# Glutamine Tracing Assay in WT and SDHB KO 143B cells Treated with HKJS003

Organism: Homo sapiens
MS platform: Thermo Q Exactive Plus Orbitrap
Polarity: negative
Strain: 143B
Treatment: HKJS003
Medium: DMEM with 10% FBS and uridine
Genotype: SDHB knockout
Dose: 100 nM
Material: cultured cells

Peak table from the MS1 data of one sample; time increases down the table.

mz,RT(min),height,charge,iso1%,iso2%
136.051,2.37,2.7e5,-,-,-
76.003,2.37,1.8e5,-,-,-
108.055,2.37,1.1e5,-,-,-
161.046,2.37,9.4e4,-,-,-
94.003,2.37,9.3e4,-,-,-
138.030,2.37,7.8e4,-,-,-
115.014,2.37,7.3e4,-,-,-
212.094,2.37,6.5e4,-,-,-
110.043,2.37,6.5e4,-,-,-
158.046,2.37,6.3e4,-,-,-
201.077,2.37,6.3e4,-,-,-
139.050,2.37,6.2e4,-,-,-
203.093,2.37,5.4e4,-,-,-
191.093,2.37,5.0e4,-,-,-
174.078,2.37,4.8e4,-,-,-
135.019,2.37,4.4e4,-,-,-
160.062,2.37,4.4e4,-,-,-
242.176,2.38,2.5e5,1,14,-
528.295,2.38,4.9e4,-,-,-
112.050,2.40,2.5e5,-,-,-
188.035,2.40,1.7e5,-,-,-
173.046,2.40,1.1e5,-,-,-
172.062,2.40,1.1e5,-,-,-
210.078,2.40,7.3e4,-,-,-
133.059,2.40,7.0e4,-,-,-
183.067,2.40,7.0e4,-,-,-
214.073,2.40,6.1e4,-,-,-
135.030,2.40,5.7e4,-,-,-
164.082,2.40,5.6e4,-,-,-
196.062,2.40,5.1e4,-,-,-
200.093,2.40,5.1e4,-,-,-
113.060,2.40,4.8e4,-,-,-
188.057,2.40,4.5e4,-,-,-
448.307,2.40,9.8e4,1,33,-
121.028,2.42,2.6e5,-,-,-
341.281,2.42,1.0e5,1,24,-
332.676,2.42,5.4e4,-,-,-
207.012,2.44,2.0e5,-,-,-
107.049,2.44,8.1e4,-,-,-
159.102,2.44,5.0e4,-,-,-
514.285,2.45,8.1e4,1,33,-
255.114,2.47,2.9e5,1,15,-
199.133,2.47,7.3e4,-,-,-
552.298,2.47,6.0e4,-,-,-
182.045,2.49,1.9e5,-,-,-
85.065,2.49,7.9e4,-,-,-
145.086,2.49,6.5e4,-,-,-
199.097,2.49,4.7e4,-,-,-
289.120,2.52,1.2e5,-,-,-
203.105,2.52,1.1e5,-,-,-
180.033,2.52,1.0e5,-,-,-
262.579,2.52,7.8e4,-,-,-
149.060,2.52,6.1e4,-,-,-
213.963,2.52,5.5e4,-,-,-
155.070,2.52,5.3e4,-,-,-
215.092,2.52,5.3e4,-,-,-
309.102,2.52,5.2e4,-,-,-
78.958,2.52,4.8e4,-,-,-
183.010,2.52,4.7e4,-,-,-
139.075,2.52,4.4e4,-,-,-
124.051,2.54,3.1e5,-,-,-
99.019,2.54,2.8e5,-,-,-
81.044,2.54,2.5e5,-,-,-
108.019,2.54,2.0e5,-,-,-
173.082,2.54,1.5e5,-,-,-
94.003,2.54,1.1e5,-,-,-
134.071,2.54,1.1e5,-,-,-
150.030,2.54,9.1e4,-,-,-
120.019,2.54,8.4e4,-,-,-
135.030,2.54,7.8e4,-,-,-
513.155,2.54,7.6e4,-,-,-
115.050,2.54,7.6e4,-,-,-
156.056,2.54,7.0e4,-,-,-
128.071,2.54,6.8e4,-,-,-
140.045,2.54,5.8e4,-,-,-
129.062,2.54,5.2e4,-,-,-
187.097,2.54,4.9e4,-,-,-
113.023,2.54,4.9e4,-,-,-
156.066,2.54,4.4e4,-,-,-
506.247,2.55,1.1e5,1,36,-
178.902,2.57,6.9e4,-,-,-
144.045,2.57,6.7e4,-,-,-
94.992,2.57,6.4e4,-,-,-
117.928,2.59,8.6e4,-,-,-
213.078,2.59,5.7e4,-,-,-
357.062,2.59,5.6e4,1,31,-
186.078,2.61,3.7e5,-,-,-
159.067,2.61,3.6e5,-,-,-
150.066,2.61,3.6e5,-,-,-
107.024,2.61,3.3e5,-,-,-
175.062,2.61,2.8e5,-,-,-
76.003,2.61,2.4e5,-,-,-
162.066,2.61,2.3e5,-,-,-
93.008,2.61,2.2e5,-,-,-
144.056,2.61,2.1e5,-,-,-
189.078,2.61,2.1e5,-,-,-
149.046,2.61,2.0e5,-,-,-
172.062,2.61,2.0e5,-,-,-
198.078,2.61,1.9e5,-,-,-
138.066,2.61,1.9e5,-,-,-
177.077,2.61,1.8e5,-,-,-
187.062,2.61,1.8e5,-,-,-
173.046,2.61,1.7e5,-,-,-
111.055,2.61,1.6e5,-,-,-
160.051,2.61,1.4e5,-,-,-
146.035,2.61,1.4e5,-,-,-
96.055,2.61,1.3e5,-,-,-
119.024,2.61,1.3e5,-,-,-
225.089,2.61,1.3e5,-,-,-
133.040,2.61,1.3e5,-,-,-
116.024,2.61,1.2e5,-,-,-
183.067,2.61,1.2e5,-,-,-
184.062,2.61,1.2e5,-,-,-
216.089,2.61,1.2e5,-,-,-
201.077,2.61,1.1e5,-,-,-
214.073,2.61,1.1e5,-,-,-
117.019,2.61,1.1e5,-,-,-
135.055,2.61,1.0e5,-,-,-
158.046,2.61,1.0e5,-,-,-
200.094,2.61,1.0e5,-,-,-
152.046,2.61,1.0e5,-,-,-
119.060,2.61,1.0e5,-,-,-
228.089,2.61,9.7e4,-,-,-
89.013,2.61,9.4e4,-,-,-
196.062,2.61,8.4e4,-,-,-
212.094,2.61,8.0e4,-,-,-
188.057,2.61,7.9e4,-,-,-
162.078,2.61,7.7e4,-,-,-
237.089,2.61,7.6e4,-,-,-
174.078,2.61,7.6e4,-,-,-
172.991,2.61,7.3e4,-,-,-
160.062,2.61,7.2e4,-,-,-
230.105,2.61,7.1e4,-,-,-
151.062,2.61,7.1e4,-,-,-
147.030,2.61,6.9e4,-,-,-
174.067,2.61,6.6e4,-,-,-
158.071,2.61,6.3e4,-,-,-
176.046,2.61,6.2e4,-,-,-
243.100,2.61,6.2e4,-,-,-
204.088,2.61,5.9e4,-,-,-
135.019,2.61,5.8e4,-,-,-
226.073,2.61,5.7e4,-,-,-
205.073,2.61,5.7e4,-,-,-
162.030,2.61,5.5e4,-,-,-
200.057,2.61,5.4e4,-,-,-
176.082,2.61,5.4e4,-,-,-
191.093,2.61,5.3e4,-,-,-
224.094,2.61,5.2e4,-,-,-
229.084,2.61,5.1e4,-,-,-
223.074,2.61,5.1e4,-,-,-
251.105,2.61,4.9e4,-,-,-
199.062,2.61,4.9e4,-,-,-
141.030,2.61,4.6e4,-,-,-
143.915,2.61,4.6e4,-,-,-
188.093,2.61,4.4e4,-,-,-
242.105,2.61,4.4e4,-,-,-
140.071,2.69,4.6e4,-,-,-
122.966,2.71,6.4e4,-,-,-
174.055,2.71,6.1e4,-,-,-
84.027,2.71,4.7e4,-,-,-
179.057,2.71,4.4e4,-,-,-
164.046,2.74,1.6e5,-,-,-
371.060,2.74,2.4e5,1,22,4
121.028,2.76,3.2e5,-,-,-
85.028,2.76,2.2e5,-,-,-
105.988,2.81,2.8e5,-,-,-
193.069,2.81,5.2e4,-,-,-
91.021,2.83,2.8e5,-,-,-
213.149,2.83,4.8e4,-,-,-
244.062,2.86,6.6e4,-,-,-
174.078,2.88,5.1e4,-,-,-
196.062,2.88,4.6e4,-,-,-
146.054,2.88,4.3e4,-,-,-
188.986,2.93,6.2e4,-,-,-
132.019,2.96,4.5e4,-,-,-
158.081,3.01,5.1e4,-,-,-
200.173,3.03,5.1e4,-,-,-
169.086,3.03,4.7e4,-,-,-
209.045,3.08,9.8e4,-,-,-
188.092,3.10,1.7e5,-,-,-
220.065,3.10,9.5e4,-,-,-
84.008,3.13,2.7e5,-,-,-
192.060,3.13,2.3e5,-,-,-
172.040,3.13,9.9e4,-,-,-
160.062,3.13,5.5e4,-,-,-
255.222,3.13,4.7e4,-,-,-
151.062,3.13,4.6e4,-,-,-
75.007,3.15,3.6e5,-,-,-
76.969,3.15,3.4e5,-,-,-
136.051,3.15,2.6e5,-,-,-
125.035,3.15,1.9e5,-,-,-
172.062,3.15,1.5e5,-,-,-
108.019,3.15,1.4e5,-,-,-
177.077,3.15,1.4e5,-,-,-
213.089,3.15,1.4e5,-,-,-
225.089,3.15,1.1e5,-,-,-
190.073,3.15,1.0e5,-,-,-
134.071,3.15,9.2e4,-,-,-
161.082,3.15,9.0e4,-,-,-
216.089,3.15,8.7e4,-,-,-
